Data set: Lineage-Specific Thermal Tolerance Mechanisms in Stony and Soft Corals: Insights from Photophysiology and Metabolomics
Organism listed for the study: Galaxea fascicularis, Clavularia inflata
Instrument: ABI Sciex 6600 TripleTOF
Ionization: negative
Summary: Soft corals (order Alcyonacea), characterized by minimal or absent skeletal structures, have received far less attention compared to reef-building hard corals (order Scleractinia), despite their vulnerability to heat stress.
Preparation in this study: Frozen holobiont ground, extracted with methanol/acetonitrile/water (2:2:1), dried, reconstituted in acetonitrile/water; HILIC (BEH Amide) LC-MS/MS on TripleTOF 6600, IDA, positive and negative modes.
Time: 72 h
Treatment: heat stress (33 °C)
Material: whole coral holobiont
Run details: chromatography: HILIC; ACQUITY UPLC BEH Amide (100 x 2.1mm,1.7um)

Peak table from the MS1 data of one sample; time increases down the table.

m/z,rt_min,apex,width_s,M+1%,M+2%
419.207,0.83,2.6e6,5,-,-
185.010,0.83,2.6e6,7,-,-
517.203,0.83,2.5e6,3,-,-
105.046,0.83,2.2e6,11,-,-
1022.700,0.83,2.0e6,3,-,-
88.004,0.83,1.7e6,9,-,-
135.012,0.83,1.6e6,4,-,-
807.467,0.83,1.5e6,7,-,-
115.030,0.83,1.5e6,9,-,-
118.927,0.83,1.2e6,8,-,-
80.002,0.83,9.7e5,9,-,-
142.041,0.83,9.1e5,4,-,-
134.000,0.84,7.6e6,26,-,-
373.275,0.84,7.3e6,4,23,-
812.495,0.84,6.8e6,3,-,-
392.248,0.84,6.3e6,7,22,-
1171.742,0.84,5.8e6,3,-,-
129.056,0.84,5.6e6,11,-,-
827.495,0.84,4.8e6,3,-,-
769.488,0.84,4.3e6,3,33,-
1173.757,0.84,4.1e6,3,-,-
253.093,0.84,3.0e6,3,-,-
511.292,0.84,2.0e6,3,-,-
109.041,0.84,2.0e6,11,-,-
100.814,0.84,1.7e6,3,-,-
460.284,0.84,1.6e6,12,-,-
170.047,0.84,1.2e6,11,-,-
401.247,0.85,8.4e6,4,-,-
375.291,0.85,7.8e6,5,23,-
829.512,0.85,7.8e6,4,55,25
807.529,0.85,7.2e6,5,61,-
341.212,0.85,3.6e6,3,-,-
100.817,0.85,3.5e6,4,-,-
976.686,0.85,3.1e6,4,-,-
183.031,0.85,2.9e6,17,-,-
104.025,0.85,1.9e6,10,-,-
94.005,0.85,1.8e6,8,-,-
85.029,0.85,1.7e6,9,-,-
875.420,0.85,1.4e6,9,-,-
195.041,0.85,1.1e6,4,-,-
234.016,0.85,9.4e5,7,-,-
353.233,0.86,8.8e6,3,-,-
849.401,0.86,6.2e6,5,55,-
847.400,0.86,5.6e6,5,50,-
391.286,0.86,5.6e6,3,-,-
851.413,0.86,4.2e6,3,-,-
427.262,0.86,2.7e6,3,-,-
316.200,0.86,2.1e6,11,-,-
948.653,0.86,2.1e6,5,-,-
93.021,0.86,2.0e6,11,-,-
85.006,0.86,1.7e6,3,-,-
150.056,0.86,1.6e6,11,-,-
782.616,0.86,1.6e6,5,-,-
545.390,0.86,1.3e6,11,-,-
815.498,0.86,1.2e6,5,-,-
347.259,0.87,7.5e6,3,-,-
439.180,0.87,3.0e6,6,-,-
409.296,0.87,2.9e6,4,-,-
877.427,0.87,2.0e6,3,-,-
96.009,0.87,1.8e6,11,-,-
709.432,0.88,3.3e6,5,-,-
791.357,0.88,2.2e6,3,-,-
789.358,0.88,2.1e6,3,-,-
170.011,0.88,1.4e6,14,-,-
80.912,0.89,4.2e6,3,-,-
652.343,0.90,6.9e6,7,37,-
507.168,0.90,4.3e6,5,-,-
505.170,0.90,4.2e6,4,-,-
462.371,0.90,3.2e6,3,-,-
881.391,0.90,2.7e6,7,-,-
176.850,0.90,2.6e6,11,-,-
879.391,0.90,2.6e6,3,-,-
666.322,0.91,7.1e6,3,-,-
668.319,0.91,6.5e6,3,-,-
142.917,0.91,4.8e6,9,-,-
319.989,0.91,3.6e6,8,-,-
863.395,0.91,1.6e6,5,-,-
652.374,0.91,1.3e6,5,-,-
155.036,0.91,1.0e6,14,-,-
175.872,0.92,6.0e6,6,-,-
640.326,0.92,4.0e6,8,51,-
638.328,0.92,3.5e6,9,57,-
491.067,0.92,1.8e6,3,-,-
286.740,0.92,1.6e6,7,-,-
471.170,0.92,1.4e6,3,-,-
831.482,0.92,1.1e6,9,-,-
654.342,0.94,7.0e6,7,54,-
181.842,0.94,5.9e6,11,-,-
179.868,0.94,5.4e6,6,-,-
140.919,0.94,4.1e6,9,-,-
243.765,0.94,4.1e6,9,-,-
321.987,0.94,3.4e6,8,-,-
865.543,0.94,3.2e6,6,-,-
165.031,0.94,1.8e6,9,-,-
269.981,0.94,1.5e6,9,-,-
196.801,0.94,1.4e6,7,-,-
833.479,0.94,1.4e6,10,-,-
236.756,0.95,5.5e6,8,-,-
159.835,0.95,1.2e6,7,-,-
179.844,0.96,6.7e6,11,-,-
242.749,0.96,5.6e6,7,-,-
200.797,0.96,2.6e6,5,-,-
78.911,0.96,2.4e6,7,-,-
848.524,0.96,2.2e6,5,-,-
267.983,0.96,1.4e6,7,-,-
698.368,0.97,4.2e6,5,33,-
78.926,0.97,2.6e6,9,-,-
461.191,0.97,2.0e6,3,-,-
696.369,0.98,3.2e6,5,-,-
682.354,0.98,2.8e6,5,-,-
198.799,0.98,2.7e6,7,-,-
463.189,0.98,2.2e6,4,-,-
245.764,0.98,2.0e6,8,-,-
843.499,0.98,1.7e6,4,-,-
256.058,0.98,1.5e6,7,-,-
816.463,0.98,1.4e6,4,-,-
845.499,0.98,1.4e6,5,-,-
958.480,0.98,1.2e6,5,-,-
684.352,0.99,2.9e6,4,-,-
241.768,0.99,2.1e6,9,-,-
127.974,0.99,1.4e6,24,-,-
463.226,0.99,1.3e6,7,-,-
172.918,0.99,1.3e6,7,-,-
487.202,0.99,1.2e6,3,-,-
206.004,0.99,1.0e6,9,-,-
682.392,0.99,9.3e5,3,-,-
862.541,1.00,8.9e6,8,50,104
78.923,1.00,5.6e6,11,-,-
78.924,1.00,3.9e6,7,-,-
78.912,1.00,3.1e6,3,-,-
161.010,1.00,1.5e6,6,-,-
878.553,1.00,1.3e6,5,-,-
612.295,1.00,1.3e6,5,-,-
99.926,1.00,1.2e6,6,-,-
781.596,1.00,1.1e6,5,-,-
818.461,1.00,1.1e6,5,-,-
595.422,1.01,3.5e6,5,45,-
808.478,1.01,3.4e6,5,35,-
874.533,1.01,2.9e6,8,43,95
806.478,1.01,2.7e6,5,-,-
850.525,1.01,2.4e6,7,71,-
463.378,1.01,2.3e6,5,-,-
911.499,1.01,2.0e6,8,71,-
656.321,1.01,1.6e6,4,-,-
950.515,1.01,1.4e6,3,-,-
610.296,1.01,1.4e6,4,-,-
267.197,1.02,7.0e6,6,-,-
381.265,1.02,6.4e6,5,25,-
385.260,1.02,3.4e6,4,-,-
407.208,1.02,2.4e6,8,-,-
393.301,1.04,4.7e6,5,31,-
289.181,1.04,3.5e6,8,-,-
263.165,1.04,2.5e6,9,-,-
523.258,1.04,2.0e6,7,-,-
447.325,1.04,1.9e6,8,-,-
351.254,1.04,1.8e6,3,-,-
509.184,1.04,1.7e6,3,-,-
299.202,1.04,1.7e6,7,-,-
277.181,1.04,1.7e6,3,-,-
507.186,1.04,1.6e6,4,-,-
377.197,1.04,1.4e6,8,-,-
375.290,1.04,1.4e6,3,-,-
230.997,1.04,1.3e6,10,-,-
137.995,1.04,1.3e6,7,-,-
419.256,1.04,1.2e6,4,-,-
181.026,1.04,9.7e5,5,-,-
347.187,1.04,9.2e5,5,-,-
255.197,1.04,7.5e5,3,-,-
303.233,1.05,6.9e6,9,30,-
293.212,1.05,6.4e6,9,-,-
359.223,1.05,4.0e6,7,31,-
434.258,1.05,3.5e6,8,-,-
281.249,1.05,3.0e6,5,-,-
279.233,1.05,2.2e6,7,-,-
295.191,1.05,1.8e6,8,-,-
167.108,1.05,1.8e6,7,-,-
656.357,1.05,1.6e6,5,-,-
347.008,1.05,1.4e6,5,-,-
297.244,1.05,1.3e6,5,-,-
580.362,1.05,1.3e6,3,-,-
303.160,1.05,1.2e6,4,-,-
227.202,1.05,1.1e6,7,-,-
291.197,1.06,7.2e6,11,-,-
417.241,1.06,6.6e6,7,27,-
885.483,1.06,4.2e6,7,61,-
436.206,1.06,2.3e6,9,-,-
143.036,1.06,1.7e6,7,-,-
327.233,1.06,1.6e6,5,-,-
994.696,1.06,1.4e6,3,-,-
182.010,1.06,1.4e6,4,-,-
572.417,1.06,1.4e6,3,-,-
276.205,1.06,9.5e5,5,-,-
783.619,1.07,2.5e6,5,-,-
277.218,1.07,2.4e6,8,-,-
104.025,1.07,2.3e6,5,-,-
134.036,1.07,1.8e6,8,-,-
313.181,1.07,1.5e6,7,-,-
253.093,1.07,1.3e6,7,-,-
768.600,1.07,1.3e6,4,-,-
80.002,1.07,1.3e6,6,-,-
